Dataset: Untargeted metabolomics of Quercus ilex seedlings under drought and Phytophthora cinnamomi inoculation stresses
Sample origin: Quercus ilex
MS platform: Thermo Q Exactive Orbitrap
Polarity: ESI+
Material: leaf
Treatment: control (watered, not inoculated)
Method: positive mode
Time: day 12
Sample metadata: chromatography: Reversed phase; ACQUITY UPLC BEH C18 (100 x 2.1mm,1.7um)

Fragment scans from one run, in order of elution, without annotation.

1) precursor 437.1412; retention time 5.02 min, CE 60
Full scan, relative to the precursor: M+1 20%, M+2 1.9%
peaks <- data.frame(m_z = c(69.070, 79.054, 81.070, 85.029, 93.070, 109.101, 328.030, 393.247, 437.142),
  rel_int = c(0.005, 0.007, 0.005, 0.005, 0.005, 0.009, 0.005, 0.005, 1.000))

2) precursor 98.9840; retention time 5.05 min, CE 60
peaks <- data.frame(m_z = c(62.963, 80.973, 98.984),
  rel_int = c(0.007, 0.024, 1.000))

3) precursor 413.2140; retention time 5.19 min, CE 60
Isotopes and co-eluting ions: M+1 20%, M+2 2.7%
peaks <- data.frame(m_z = c(69.070, 114.091, 203.052, 233.151, 413.214),
  rel_int = c(0.006, 0.037, 0.039, 0.031, 1.000))

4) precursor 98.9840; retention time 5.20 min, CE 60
peaks <- data.frame(m_z = c(62.963, 80.973, 98.984),
  rel_int = c(0.008, 0.024, 1.000))

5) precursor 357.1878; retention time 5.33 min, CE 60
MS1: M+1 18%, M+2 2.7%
peaks <- data.frame(m_z = c(63.988, 69.034, 69.070, 69.962, 79.054, 91.054, 105.070, 107.086, 114.091, 135.080, 137.060, 187.076, 235.073, 357.188),
  rel_int = c(0.013, 0.014, 0.014, 0.011, 0.035, 0.028, 0.017, 0.036, 0.014, 0.015, 0.017, 0.015, 0.013, 1.000))

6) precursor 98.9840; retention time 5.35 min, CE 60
peaks <- data.frame(m_z = c(62.963, 80.973, 98.984),
  rel_int = c(0.007, 0.028, 1.000))

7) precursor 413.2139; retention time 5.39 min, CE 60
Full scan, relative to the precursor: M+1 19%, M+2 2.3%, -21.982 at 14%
peaks <- data.frame(m_z = c(91.054, 93.070, 114.092, 145.066, 151.034, 303.146, 383.207, 413.216),
  rel_int = c(0.005, 0.007, 0.005, 0.005, 0.005, 0.006, 0.009, 1.000))

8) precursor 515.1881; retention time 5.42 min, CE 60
peaks <- data.frame(m_z = c(91.054, 331.100, 430.143),
  rel_int = c(0.165, 0.275, 1.000))

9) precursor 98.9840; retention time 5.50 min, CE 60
peaks <- data.frame(m_z = c(62.963, 80.973, 98.984),
  rel_int = c(0.008, 0.025, 1.000))

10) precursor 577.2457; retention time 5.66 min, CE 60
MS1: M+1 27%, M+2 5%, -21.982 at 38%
peaks <- data.frame(m_z = c(307.100, 349.110, 515.246, 516.249, 517.225, 559.237, 577.247),
  rel_int = c(0.010, 0.018, 0.184, 0.025, 0.029, 0.020, 1.000))

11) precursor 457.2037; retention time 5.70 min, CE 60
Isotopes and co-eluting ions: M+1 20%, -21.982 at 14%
peaks <- data.frame(m_z = c(103.054, 121.101, 131.049, 372.141, 395.204, 457.204),
  rel_int = c(0.010, 0.005, 0.016, 0.011, 0.016, 1.000))

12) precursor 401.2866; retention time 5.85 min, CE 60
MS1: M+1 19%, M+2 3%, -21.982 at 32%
peaks <- data.frame(m_z = c(67.054, 79.054, 81.033, 81.070, 82.904, 91.054, 93.070, 107.085, 111.080, 121.100, 152.062, 191.106, 208.052, 315.085, 330.110, 401.287),
  rel_int = c(0.005, 0.010, 0.007, 0.012, 0.006, 0.015, 0.015, 0.009, 0.006, 0.006, 0.007, 0.009, 0.013, 0.011, 0.010, 1.000))
